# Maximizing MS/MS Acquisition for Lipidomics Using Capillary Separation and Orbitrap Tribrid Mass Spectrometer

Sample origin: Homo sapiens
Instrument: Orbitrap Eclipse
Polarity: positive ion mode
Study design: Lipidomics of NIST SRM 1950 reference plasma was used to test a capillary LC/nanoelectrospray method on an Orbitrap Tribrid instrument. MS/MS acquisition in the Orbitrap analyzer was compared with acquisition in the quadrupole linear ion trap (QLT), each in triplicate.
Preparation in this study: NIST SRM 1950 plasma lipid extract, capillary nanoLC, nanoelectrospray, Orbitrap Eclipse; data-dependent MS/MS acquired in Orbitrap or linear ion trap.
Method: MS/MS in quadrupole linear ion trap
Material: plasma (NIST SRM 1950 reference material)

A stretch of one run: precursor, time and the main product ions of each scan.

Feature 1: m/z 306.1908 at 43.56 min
54.9771, 88
56.9170, 148
59.0100, 79
68.9240, 101
70.9740, 92
73.0750, 168
85.0910, 134
88.0031, 593
99.0480, 1000
112.9950, 160
150.9300, 87
220.0951, 81
263.9740, 174
288.1990, 135

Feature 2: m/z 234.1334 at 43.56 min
54.9000, 212
56.9900, 125
70.9321, 109
82.9970, 121
99.1001, 114
101.0620, 132
110.9680, 417
117.1130, 112
129.0200, 125
147.0290, 92
154.9980, 902
173.0860, 1000
199.1350, 149
217.0260, 944

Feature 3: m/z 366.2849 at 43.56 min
56.9000, 728
58.9630, 198
88.0611, 1000
95.0850, 310
97.0930, 392
101.0860, 687
111.0060, 223
115.0581, 304
142.0530, 265
157.0950, 285
176.9841, 204
264.0840, 168
306.1280, 201
331.3550, 289

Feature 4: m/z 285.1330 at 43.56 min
56.9331, 1000
69.0031, 339
71.0350, 477
85.0411, 355
95.0290, 301
99.0471, 685
125.0210, 371
142.0980, 445
143.0470, 354
144.0051, 285
243.0660, 446
268.7390, 621
269.2420, 281
270.9170, 334

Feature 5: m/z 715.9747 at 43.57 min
357.7210, 297
384.7160, 448
385.7910, 710
426.8090, 266
427.8480, 1000
469.8750, 817
484.8140, 359
511.8850, 887
515.8041, 264
522.9380, 230
543.9431, 335
579.8541, 655
592.9830, 412
607.0540, 591

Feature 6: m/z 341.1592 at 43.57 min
54.9901, 132
56.9870, 178
71.0641, 52
73.0151, 1000
81.0790, 90
83.0070, 53
85.0480, 85
91.0291, 964
93.0201, 47
95.0190, 60
99.1340, 915
109.0900, 55
123.1590, 63
324.9840, 324

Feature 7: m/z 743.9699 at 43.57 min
88.0160, 603
184.0890, 354
286.2640, 1000
358.7440, 154
414.6660, 246
415.0721, 170
456.7761, 194
471.9371, 170
498.8140, 346
513.9420, 213
528.0630, 157
540.2470, 140
540.8120, 983
622.9220, 643

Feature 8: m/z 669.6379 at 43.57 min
81.0860, 64
95.0350, 81
109.0770, 62
123.1380, 61
135.0520, 93
147.0500, 156
148.1291, 64
149.1240, 59
161.1841, 86
216.1920, 48
243.1301, 62
369.2840, 709
370.3311, 1000
371.3111, 96

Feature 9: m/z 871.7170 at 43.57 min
95.1270, 743
184.0651, 362
295.0340, 476
351.7560, 276
525.2780, 325
572.4710, 345
573.7471, 372
574.3701, 354
574.6900, 1000
576.8361, 595
598.4980, 438
600.4040, 441
603.9440, 310
786.5870, 380

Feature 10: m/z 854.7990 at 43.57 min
86.0500, 135
184.0141, 1000
551.6590, 107
552.4760, 319
553.6320, 339
554.5940, 480
555.4971, 255
572.3680, 140
577.5660, 159
578.4210, 182
579.5850, 499
580.4500, 500
581.5731, 377
598.6140, 154

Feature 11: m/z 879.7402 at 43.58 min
81.1121, 102
95.0930, 157
109.0471, 98
183.9921, 234
576.5620, 103
577.5530, 296
578.5720, 640
579.5941, 1000
580.5920, 799
581.5651, 140
582.5580, 94
604.6560, 284
605.6281, 691
606.6030, 580

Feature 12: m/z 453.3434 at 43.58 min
56.9540, 38
83.0730, 29
84.9470, 27
95.0720, 46
209.2491, 177
210.1351, 98
269.1160, 26
307.0640, 32
336.2671, 73
356.8081, 27
389.8000, 35
405.9940, 31
435.3101, 360
453.3470, 1000

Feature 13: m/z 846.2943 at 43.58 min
149.0031, 289
166.9290, 198
183.8760, 220
221.1090, 765
224.9800, 457
239.0380, 1000
286.3020, 326
294.9890, 319
299.0201, 544
354.9780, 200
356.8681, 531
547.5040, 203
549.4220, 371
606.0621, 218

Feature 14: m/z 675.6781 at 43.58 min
135.0630, 97
147.0831, 121
149.1760, 88
161.0401, 139
369.3590, 372
370.3340, 1000
371.3130, 570
385.8720, 143
400.6570, 79
427.7361, 152
469.7260, 160
511.9710, 184
526.8571, 115
553.9141, 284

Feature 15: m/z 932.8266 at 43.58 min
100.1250, 867
102.1060, 146
273.8120, 104
305.9340, 103
482.7570, 103
577.6390, 107
579.6130, 98
602.4430, 121
603.5480, 368
648.4540, 147
650.4420, 176
752.7340, 98
904.8391, 143
932.8311, 1000

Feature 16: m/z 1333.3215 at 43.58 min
95.0900, 71
109.0520, 103
135.1480, 100
147.0990, 166
161.0920, 135
175.0580, 49
217.0700, 88
243.0761, 45
255.0030, 44
271.0970, 54
369.4221, 1000
370.4080, 413
731.8370, 42
805.6340, 46

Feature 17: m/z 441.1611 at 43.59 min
99.0130, 1000
159.0501, 26
315.1720, 21
352.1630, 362
357.0820, 35
370.7200, 26
381.3330, 30

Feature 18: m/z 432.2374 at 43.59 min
72.9821, 54
89.0001, 65
99.0120, 130
102.1061, 188
119.0731, 1000
135.1340, 386
167.1360, 71
177.1630, 65
227.1031, 56
345.8550, 85
355.1990, 85
360.8310, 62
361.4350, 63
361.9100, 247

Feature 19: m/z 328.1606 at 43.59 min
72.9840, 125
91.0370, 104
99.0061, 439
102.0631, 206
109.0620, 106
143.0851, 82
156.9140, 85
221.0421, 1000
225.0190, 457
233.1030, 131
234.0761, 167
238.9081, 938
243.9500, 94
311.0320, 92

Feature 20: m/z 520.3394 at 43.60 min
102.1400, 446
104.0770, 462
158.9240, 76
160.1081, 78
184.0320, 1000
239.1970, 49
264.2890, 182
282.3090, 68
299.0950, 148
300.2671, 58
381.1700, 67
383.2420, 85
416.0170, 81
502.2461, 111

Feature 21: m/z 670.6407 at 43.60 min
95.0960, 100
136.0760, 83
147.1640, 92
148.0071, 113
149.0270, 66
161.0071, 127
162.0461, 73
274.1750, 79
288.2271, 82
369.3310, 314
370.3720, 1000
371.3280, 839
372.0211, 81
670.6450, 319

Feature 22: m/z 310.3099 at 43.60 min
56.9351, 309
58.9310, 832
68.9340, 178
71.0580, 231
82.9921, 205
87.1050, 183
95.0820, 177
101.0270, 1000
110.9610, 181
123.0560, 193
135.1601, 231
250.0720, 212
292.2490, 177
293.2890, 243

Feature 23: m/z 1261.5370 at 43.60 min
356.7480, 187
427.4961, 169
469.7230, 283
496.7130, 225
497.8060, 245
511.9001, 560
512.9670, 357
526.8281, 171
538.9111, 254
539.8080, 295
619.8840, 182
620.8740, 1000
621.4471, 170
621.9460, 972

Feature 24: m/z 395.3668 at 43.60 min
56.9081, 537
68.9970, 567
71.0280, 517
83.0970, 663
97.0921, 737
109.1060, 483
120.9740, 518
123.0151, 435
147.0441, 1000
149.1220, 641
163.1621, 444
173.0710, 472
175.0921, 452
311.2410, 456

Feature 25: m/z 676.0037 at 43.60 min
95.0761, 41
109.1451, 45
135.1391, 83
147.1001, 104
149.1280, 47
161.1111, 108
175.0741, 53
189.2090, 43
215.2551, 39
233.2450, 41
243.2251, 56
259.2401, 40
287.2900, 38
369.4040, 1000

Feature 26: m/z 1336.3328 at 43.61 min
121.0230, 140
133.0630, 195
134.9500, 230
160.9751, 178
234.2600, 115
272.0221, 155
277.9571, 115
358.9910, 175
369.3051, 648
370.3240, 1000
370.9991, 333
512.1520, 213
874.3751, 166
1235.5430, 142

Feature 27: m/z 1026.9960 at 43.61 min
83.0600, 71
95.1000, 141
135.1711, 119
147.1790, 178
149.0410, 105
161.0930, 255
175.1110, 89
189.0380, 64
215.2420, 78
243.1911, 94
257.1940, 65
259.2140, 103
287.3210, 70
369.3101, 1000

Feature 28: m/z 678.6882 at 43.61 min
135.0880, 163
161.0271, 153
358.8490, 177
369.3600, 212
370.3760, 992
371.3781, 1000
372.3990, 738
386.7591, 268
428.8270, 332
470.9520, 227
512.8591, 407
527.9080, 311
555.0620, 448
587.0050, 151

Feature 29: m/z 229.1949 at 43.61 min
54.9510, 118
69.0151, 216
83.0730, 75
88.0720, 138
95.0610, 104
100.0760, 1000
107.1010, 59
114.0520, 153
115.0601, 85
121.0350, 70
133.0571, 87
147.0870, 119
159.0251, 56
173.0681, 72

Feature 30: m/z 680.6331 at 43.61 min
135.0990, 131
282.2570, 161
312.1970, 972
313.2520, 1000
314.3330, 855
371.3681, 151
500.6790, 104
557.7070, 108
598.2371, 104
608.4090, 108
609.3440, 97
664.2990, 173
664.6190, 114
665.5710, 130

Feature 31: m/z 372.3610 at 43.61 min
57.0290, 245
71.0431, 236
72.9851, 515
91.0100, 418
101.1080, 508
111.0270, 664
111.9700, 295
129.0341, 1000
130.0260, 328
147.0060, 550
148.0161, 368
286.0221, 755
356.0651, 259
358.6840, 562

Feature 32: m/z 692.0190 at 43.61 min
397.7291, 338
423.9221, 400
438.7710, 182
465.7940, 172
466.1290, 153
480.9850, 211
507.5310, 172
507.9770, 389
508.4001, 153
522.8591, 596
549.6591, 339
549.9990, 1000
582.0130, 462
631.9501, 395

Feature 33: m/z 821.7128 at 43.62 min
163.9190, 216
184.0210, 522
184.9041, 94
312.2401, 131
521.5320, 36
522.4640, 59
547.3930, 44
548.5480, 67
550.5190, 96
575.6250, 36
576.4050, 53
638.5330, 58
680.7970, 1000
762.7950, 47

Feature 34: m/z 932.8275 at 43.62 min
74.9250, 51
85.0981, 65
102.1201, 1000
293.1660, 56
356.2451, 59
369.8831, 55
522.6241, 59
577.5970, 51
601.7460, 64
630.4861, 55
652.6320, 55
721.5100, 63
823.1080, 54
878.9030, 66

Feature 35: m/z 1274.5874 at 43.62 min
93.0231, 648
95.1121, 524
147.1550, 1000
149.0640, 611
161.0871, 724
354.8270, 415
356.8550, 757
369.3120, 510
384.6611, 713
384.9960, 493
492.8200, 585
626.0020, 503
689.9060, 485
710.1411, 979

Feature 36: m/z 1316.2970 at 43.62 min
133.1061, 144
135.1090, 189
149.0040, 95
161.1120, 303
175.0110, 117
215.0390, 118
243.1121, 99
247.0730, 89
369.3391, 1000
369.7480, 165
396.8200, 76
726.8911, 78
782.7420, 99
881.8690, 143

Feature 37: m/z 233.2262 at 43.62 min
56.9520, 914
68.9780, 509
79.0711, 246
81.1101, 521
93.1090, 502
95.0760, 835
107.0601, 1000
121.1400, 781
135.1580, 641
149.0611, 666
163.1160, 352
177.2270, 427
178.0861, 222
191.0580, 200

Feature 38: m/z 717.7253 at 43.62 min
184.1080, 718
386.7780, 546
400.7330, 210
428.8460, 826
443.6860, 250
470.8150, 684
485.8670, 283
512.9011, 1000
516.8231, 409
523.8491, 336
544.8641, 366
565.9870, 258
580.8801, 681
607.9091, 278

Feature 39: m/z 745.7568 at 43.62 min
85.9820, 44
88.1050, 605
183.9980, 1000
185.1191, 113
414.7431, 76
471.6950, 131
498.7910, 142
513.8350, 180
527.9180, 61
540.7950, 270
604.5990, 165
621.7540, 71
622.6160, 91
622.9980, 161

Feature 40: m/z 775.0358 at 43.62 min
314.2961, 316
315.2870, 684
355.7061, 225
383.8351, 378
425.8150, 513
440.7390, 383
467.8911, 473
482.8541, 356
510.0190, 1000
513.8940, 474
541.9240, 446
578.0161, 467
605.0370, 367
715.0640, 385

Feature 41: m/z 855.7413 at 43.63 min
95.0890, 69
123.0750, 58
179.0990, 85
184.0430, 406
265.0540, 50
549.4290, 81
551.5930, 335
572.0880, 49
573.5120, 288
577.5670, 707
579.5571, 109
580.3990, 74
599.5060, 1000
601.4711, 66

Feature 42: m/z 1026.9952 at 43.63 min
80.9380, 158
95.0790, 172
107.1271, 109
109.0301, 192
135.0710, 186
147.0980, 135
149.1630, 118
161.0390, 232
175.1450, 209
215.1221, 109
259.1261, 100
369.3370, 640
370.3390, 1000
371.3191, 242

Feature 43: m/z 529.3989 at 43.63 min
84.9870, 33
86.0500, 35
103.1170, 59
104.0440, 646
184.0181, 1000
258.0760, 35
511.4260, 180

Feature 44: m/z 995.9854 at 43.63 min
95.0811, 50
203.2030, 91
229.0261, 62
296.9440, 62
303.3690, 133
321.3241, 156
337.2760, 87
338.4130, 1000
369.3590, 349
369.7831, 61
594.5850, 50
675.2100, 59
886.4120, 61
910.8831, 71

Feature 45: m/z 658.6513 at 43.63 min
81.1111, 1000
89.0220, 107
94.9790, 242
133.1710, 139
147.0300, 115
243.2020, 121
369.4131, 425
382.3510, 342
396.4450, 172
423.7600, 118
507.8451, 176
521.8301, 109
534.9750, 300
616.9060, 214

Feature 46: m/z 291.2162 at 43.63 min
58.9520, 164
81.0340, 175
82.9800, 152
89.0351, 126
104.9930, 280
109.1301, 199
120.9570, 1000
123.0060, 126
161.1821, 127
179.2110, 134
197.0060, 472
213.1400, 151
231.2101, 139
273.1880, 175

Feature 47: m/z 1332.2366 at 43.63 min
109.1030, 90
146.9620, 89
149.1920, 145
151.1841, 120
161.0230, 110
243.0970, 151
305.0990, 143
369.3741, 1000
530.7111, 106
673.7750, 220
674.5801, 262
680.4980, 122
680.8230, 286
681.9120, 108

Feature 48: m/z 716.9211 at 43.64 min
384.7360, 513
385.6970, 724
400.7080, 277
426.8401, 405
427.8290, 689
442.8420, 376
468.8321, 513
469.9200, 621
484.6960, 355
511.8921, 1000
515.8810, 435
564.9731, 302
579.9630, 731
607.1180, 485

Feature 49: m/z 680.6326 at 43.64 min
161.1340, 177
183.8970, 175
311.3311, 1000
369.3830, 201
370.2300, 623
371.4190, 847
372.4270, 856
373.3690, 270
471.7540, 274
513.8491, 188
528.8311, 208
555.7380, 226
556.0790, 373
661.6160, 764

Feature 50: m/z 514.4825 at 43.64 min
85.0740, 204
100.0681, 435
312.9980, 169
356.7830, 1000
358.2031, 205
374.8011, 200
384.2421, 172
384.7870, 954
385.1250, 270
388.8340, 184
399.7630, 251
407.1831, 140
431.0790, 127
458.1960, 199

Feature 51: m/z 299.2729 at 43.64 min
57.0210, 985
81.0320, 770
83.1130, 492
94.9840, 1000
96.9871, 442
107.1360, 517
109.0841, 662
121.0910, 470
133.0571, 525
134.9930, 485
159.0051, 752
173.1430, 624
187.1790, 534
281.2830, 620

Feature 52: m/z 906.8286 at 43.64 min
74.0380, 179
81.0981, 187
95.1011, 174
97.1061, 126
184.0230, 146
602.5231, 116
603.6221, 345
604.6350, 727
605.5621, 880
606.6470, 1000
607.5960, 631
608.6080, 474
609.5780, 336
906.8220, 113

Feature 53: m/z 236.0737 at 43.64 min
55.9360, 141
57.0271, 411
57.8950, 134
77.0050, 72
95.0460, 477
102.1410, 67
104.0201, 161
104.9330, 99
133.0030, 94
141.0011, 548
159.0611, 74
179.1610, 177
180.0811, 435
218.9430, 1000

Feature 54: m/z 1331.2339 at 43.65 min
135.1621, 106
231.1380, 113
273.2050, 101
305.1970, 663
312.2411, 291
369.2641, 532
621.6171, 107
673.2180, 117
673.5430, 1000
673.9580, 160
680.5840, 583
680.9530, 708
781.4090, 122
1054.1840, 128

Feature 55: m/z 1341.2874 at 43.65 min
231.8460, 126
311.9370, 79
312.3541, 312
313.3510, 219
425.0050, 76
522.1690, 114
680.5580, 453
681.4650, 121
681.7890, 1000
682.4570, 69
682.7880, 448
683.7220, 151
742.3620, 160
799.7390, 64

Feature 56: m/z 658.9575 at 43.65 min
81.0021, 671
95.0470, 99
369.3570, 181
370.3420, 1000
382.4730, 297
396.2971, 102
408.8960, 121
450.6930, 141
465.8641, 114
493.1090, 117
507.8540, 252
534.7841, 234
535.0941, 152
616.7510, 196

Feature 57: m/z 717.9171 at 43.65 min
184.1070, 1000
359.7401, 209
369.2090, 517
386.7591, 227
387.9770, 220
429.7570, 268
443.7650, 208
471.9940, 266
512.9271, 242
513.9310, 627
524.8041, 249
545.8931, 221
566.8580, 277
581.8800, 423

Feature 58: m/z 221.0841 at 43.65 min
56.9460, 48
72.9481, 145
74.9901, 58
88.9700, 30
91.0390, 170
93.0090, 82
95.1020, 52
107.1350, 36
109.0190, 28
121.0830, 47
148.9850, 1000
176.9981, 84
205.1071, 37
209.0881, 58

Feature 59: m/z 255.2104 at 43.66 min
54.9661, 301
57.0111, 1000
69.0360, 461
82.9960, 383
95.0210, 387
97.0751, 305
107.0850, 252
109.0460, 428
133.0950, 259
145.0960, 444
147.1331, 406
159.0580, 462
161.0071, 307
199.1021, 511

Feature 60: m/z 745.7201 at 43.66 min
86.0551, 34
88.0411, 1000
184.0300, 930
184.9510, 69
414.7591, 63
456.7820, 51
457.1201, 37
498.8270, 87
513.8850, 151
540.8741, 131
604.5430, 114
604.9130, 61
621.5551, 42
622.9490, 199

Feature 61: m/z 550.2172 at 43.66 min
221.0730, 47
222.0530, 44
223.0350, 70
227.0231, 43
239.0771, 99
240.1131, 102
356.3640, 67
356.8730, 254
372.1960, 41
384.7490, 1000
426.8140, 543
468.8531, 340
510.8240, 111
511.2411, 41

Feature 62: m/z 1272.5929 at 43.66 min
95.0420, 474
135.0530, 458
161.1051, 521
214.2060, 371
354.8290, 510
355.9171, 1000
369.2961, 485
382.9691, 435
533.9211, 489
575.3550, 553
624.9850, 766
649.0700, 469
735.2320, 387
752.2980, 413

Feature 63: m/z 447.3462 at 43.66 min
57.0190, 219
71.0870, 240
85.0731, 151
86.0260, 83
91.1120, 152
98.9890, 117
148.9700, 1000
149.9590, 357
167.0950, 90
168.9510, 78
359.7241, 106
361.1120, 169
361.8141, 202
362.2491, 124

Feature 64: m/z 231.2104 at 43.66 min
54.9870, 578
68.9860, 604
93.0670, 749
95.0751, 671
104.9980, 546
106.9881, 592
119.0901, 529
121.1371, 522
133.1410, 724
135.1730, 577
147.0870, 1000
157.0001, 536
160.9681, 701
175.0800, 651

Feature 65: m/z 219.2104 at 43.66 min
57.0331, 22
69.0420, 21
76.9581, 175
79.0730, 25
95.1240, 1000
105.0731, 164
107.0650, 76
109.1061, 22
121.0920, 56
135.0940, 38
140.9371, 315
161.0841, 21
163.0331, 26
177.1290, 55

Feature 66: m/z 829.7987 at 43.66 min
71.0180, 22
81.0470, 41
97.0890, 28
109.1000, 33
149.0710, 20
184.0070, 347
225.2010, 74
272.2180, 31
340.9880, 23
523.4951, 243
523.8431, 27
570.5330, 1000
646.3910, 20

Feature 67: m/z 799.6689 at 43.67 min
86.0520, 30
142.0970, 1000
184.1010, 582

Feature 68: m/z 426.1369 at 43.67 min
58.9751, 31
88.1110, 54
97.1061, 43
101.0450, 177
102.1210, 39
210.1320, 28
229.0260, 331
271.0020, 255
288.9790, 29
349.0520, 116
355.7850, 1000
383.6710, 255
397.7241, 48
408.3190, 39

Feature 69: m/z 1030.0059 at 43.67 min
81.0680, 169
135.0550, 151
136.0531, 138
148.9970, 190
161.0561, 278
175.0540, 217
176.1710, 360
243.0890, 116
273.0070, 119
369.1610, 246
370.4181, 1000
370.8410, 134
371.2080, 210
801.5190, 148

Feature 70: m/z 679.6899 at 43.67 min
160.9930, 107
243.1901, 115
311.2680, 1000
369.3370, 300
370.3380, 341
371.3181, 389
372.3361, 431
373.4420, 126
386.7541, 124
428.8310, 115
429.7120, 148
513.9401, 287
555.9661, 311
661.5870, 383

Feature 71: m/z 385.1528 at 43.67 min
73.0381, 238
149.0200, 399
167.0110, 309
221.0831, 409
223.1091, 542
225.0110, 849
225.8790, 324
227.0381, 1000
239.0850, 269
241.0730, 530
298.1150, 374
299.0010, 295
300.9691, 475
358.6960, 698

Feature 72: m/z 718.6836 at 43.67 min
184.0500, 1000
185.0870, 94
369.2170, 253
387.8680, 158
428.6840, 76
468.8481, 82
471.8120, 140
484.8470, 94
496.8740, 83
513.8130, 155
566.8791, 71
577.4351, 106
581.9911, 167
608.8810, 78

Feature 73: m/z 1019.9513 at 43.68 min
80.9040, 114
95.0770, 130
135.1380, 191
147.0281, 244
149.1380, 96
160.9851, 256
175.1680, 110
203.1630, 101
205.1370, 79
215.2330, 113
243.2380, 103
247.2480, 79
287.2640, 76
369.4060, 1000

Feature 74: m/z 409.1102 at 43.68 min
56.9341, 37
70.9811, 44
109.1360, 29
123.0040, 29
173.1000, 35
211.1680, 63
229.0240, 1000
231.2261, 48
246.9371, 60
271.0800, 585
284.3150, 38
348.8370, 34
349.1840, 65
391.4570, 34

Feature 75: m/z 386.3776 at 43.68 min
74.0410, 386
91.0890, 262
149.0600, 319
167.9680, 152
221.0380, 219
222.0961, 434
225.0421, 777
225.9740, 1000
239.0070, 363
240.0970, 439
299.8990, 179
327.1100, 135
359.0270, 699
369.3890, 467

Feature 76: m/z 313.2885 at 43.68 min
56.9471, 67
70.9871, 27
81.0760, 336
91.0650, 1000
92.0181, 527
95.0220, 28
96.9481, 28
99.0971, 60
107.0500, 25
148.9870, 445
149.9901, 346
187.0751, 24
225.1281, 575
225.9890, 60

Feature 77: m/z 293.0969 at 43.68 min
56.9160, 125
59.0260, 68
69.0050, 80
70.9641, 63
95.0300, 85
97.0120, 62
101.0060, 1000
123.0751, 759
148.9550, 252
162.9700, 69
197.1121, 79
237.0461, 68
278.8300, 77
293.0950, 638

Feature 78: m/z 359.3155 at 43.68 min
55.0240, 64
56.9850, 102
71.0020, 68
72.9920, 41
81.0680, 38
83.0290, 39
85.0530, 44
95.0520, 47
97.0230, 49
99.0260, 1000
100.0670, 432
269.1170, 68
270.1050, 182
341.2040, 91

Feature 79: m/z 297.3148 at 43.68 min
54.9211, 268
56.9421, 322
69.0061, 156
71.0690, 158
72.9290, 242
80.9760, 248
90.9020, 245
97.0660, 222
225.0851, 369
226.1060, 209
226.9500, 1000
228.8940, 140
281.0830, 154
283.0210, 142

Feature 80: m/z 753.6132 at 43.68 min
86.0070, 39
125.1030, 25
184.0441, 1000
184.9830, 281
186.0200, 100
570.6230, 92

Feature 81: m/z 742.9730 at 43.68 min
184.0430, 752
369.2600, 138
425.8260, 153
426.4901, 292
454.0250, 253
495.8630, 458
510.9260, 344
511.4141, 137
524.8751, 149
537.9410, 1000
618.7311, 234
619.8771, 607
700.9580, 175
742.9691, 376

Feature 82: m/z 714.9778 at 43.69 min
355.9030, 352
382.7141, 242
383.7830, 853
398.8840, 309
425.8210, 1000
441.0461, 184
467.7620, 612
482.8751, 190
509.8900, 808
513.8810, 361
521.8370, 220
541.9740, 500
577.9800, 464
605.0280, 255

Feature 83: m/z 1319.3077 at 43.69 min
95.0320, 79
137.1700, 76
175.1590, 218
233.2310, 61
243.2450, 135
273.3140, 71
369.2820, 1000
369.8010, 150
464.7950, 96
488.5860, 72
494.1430, 105
632.2570, 79
862.9280, 137
1150.8610, 65

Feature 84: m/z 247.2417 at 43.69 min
57.0540, 424
69.0330, 399
70.0700, 277
93.0680, 479
95.0220, 679
121.1380, 307
122.0861, 375
135.1210, 542
135.9920, 1000
149.1351, 448
150.0320, 584
163.1500, 417
164.1931, 352
230.0160, 293

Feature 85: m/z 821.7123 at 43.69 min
80.9990, 68
95.1280, 63
184.0050, 1000
184.9320, 113
265.2791, 108
523.5361, 136
524.2241, 109
524.6380, 144
549.5131, 298
550.5490, 660
552.6091, 169
578.6250, 297
681.6301, 79
682.6520, 106

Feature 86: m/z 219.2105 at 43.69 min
77.0091, 112
78.0090, 143
93.0451, 74
95.0210, 1000
96.0120, 938
105.0490, 210
106.0570, 142
107.1200, 98
107.9900, 153
136.0770, 86
140.9410, 241
141.9970, 279
163.9410, 88
178.0690, 153

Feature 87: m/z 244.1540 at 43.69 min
54.9841, 755
73.0670, 232
83.0451, 1000
95.1190, 141
96.0890, 98
121.0810, 110
135.0721, 116
136.1660, 138
147.0810, 110
148.0460, 176
160.0031, 141
161.1040, 136
161.9730, 208
188.1930, 130

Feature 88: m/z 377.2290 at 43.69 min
74.0191, 76
88.9971, 88
111.0810, 67
135.0961, 92
185.0530, 99
198.0850, 67
292.2130, 88
294.0301, 98
300.0500, 73
318.1520, 134
335.3461, 137
336.1530, 1000
341.9770, 106
360.1470, 102

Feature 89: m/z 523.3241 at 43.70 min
68.9870, 246
71.0170, 397
81.1160, 382
83.0220, 168
85.0590, 213
95.0880, 426
104.0891, 567
105.0851, 216
109.1080, 552
123.1300, 263
183.9901, 1000
185.0260, 221
211.0930, 201
463.2740, 718

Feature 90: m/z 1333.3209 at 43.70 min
134.9470, 63
257.1380, 62
305.3450, 284
312.1850, 190
369.3391, 189
370.3780, 65
604.9861, 79
673.4970, 535
673.8330, 439
674.4720, 94
679.7330, 62
680.3701, 61
680.7380, 1000
990.9741, 55

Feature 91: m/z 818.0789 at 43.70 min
183.9521, 1000
184.9620, 430
185.9600, 60
355.1400, 57
356.8220, 150
359.1040, 59
399.8661, 50
442.6590, 56
488.9450, 126
495.8040, 64
526.9570, 84
537.6750, 50
553.0940, 126
772.1710, 56
